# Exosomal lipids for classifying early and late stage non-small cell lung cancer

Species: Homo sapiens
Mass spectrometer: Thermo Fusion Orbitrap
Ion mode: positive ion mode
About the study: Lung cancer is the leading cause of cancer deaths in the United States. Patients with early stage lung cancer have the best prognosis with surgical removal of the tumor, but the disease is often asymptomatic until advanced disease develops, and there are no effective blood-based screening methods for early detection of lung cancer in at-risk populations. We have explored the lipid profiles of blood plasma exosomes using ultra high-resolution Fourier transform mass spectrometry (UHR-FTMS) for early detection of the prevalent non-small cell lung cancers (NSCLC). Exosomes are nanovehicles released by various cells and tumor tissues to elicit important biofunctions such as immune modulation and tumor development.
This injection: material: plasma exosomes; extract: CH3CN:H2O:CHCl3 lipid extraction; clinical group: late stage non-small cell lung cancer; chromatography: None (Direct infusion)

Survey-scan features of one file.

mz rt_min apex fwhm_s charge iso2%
545.497 8.56 6.4e4 59 - -
490.374 8.56 6.2e4 59 - -
829.696 8.56 5.8e4 81 - -
734.569 8.65 7.5e4 65 - -
222.157 8.65 7.1e4 183 - -
1214.036 8.65 6.1e4 32 - -
278.211 8.65 5.9e4 65 - -
562.343 8.83 7.0e4 248 - -
902.817 9.01 2.1e5 59 - -
566.570 9.01 5.5e4 65 - -
610.577 9.01 5.4e4 65 - -
284.178 9.10 7.3e4 97 - -
412.434 9.10 6.4e4 43 - -
781.784 9.10 6.2e4 43 - -
527.559 9.19 4.5e4 32 - -
723.508 9.28 5.6e4 32 - -
874.786 9.37 6.9e5 32 - -
362.330 9.37 7.4e4 38 - -
809.815 9.37 7.1e4 32 - -
282.279 9.37 6.9e4 65 - -
728.604 9.37 6.7e4 409 - -
606.370 9.37 6.5e4 43 - -
656.458 9.37 6.3e4 92 - -
697.611 9.37 5.8e4 43 - -
760.557 9.37 5.8e4 43 - -
358.308 9.37 5.2e4 38 - -
579.518 9.46 7.3e4 221 - -
897.731 9.46 5.9e4 43 - -
864.874 9.55 7.6e4 86 - -
688.499 9.55 5.8e4 92 - -
845.700 9.64 5.2e4 81 - -
812.615 9.73 7.0e4 65 - -
829.726 9.73 5.3e4 172 - -
562.343 9.81 6.5e4 43 - -
384.334 9.81 6.0e4 27 - -
228.232 9.99 5.2e4 43 - -
888.677 9.99 5.1e4 38 - -
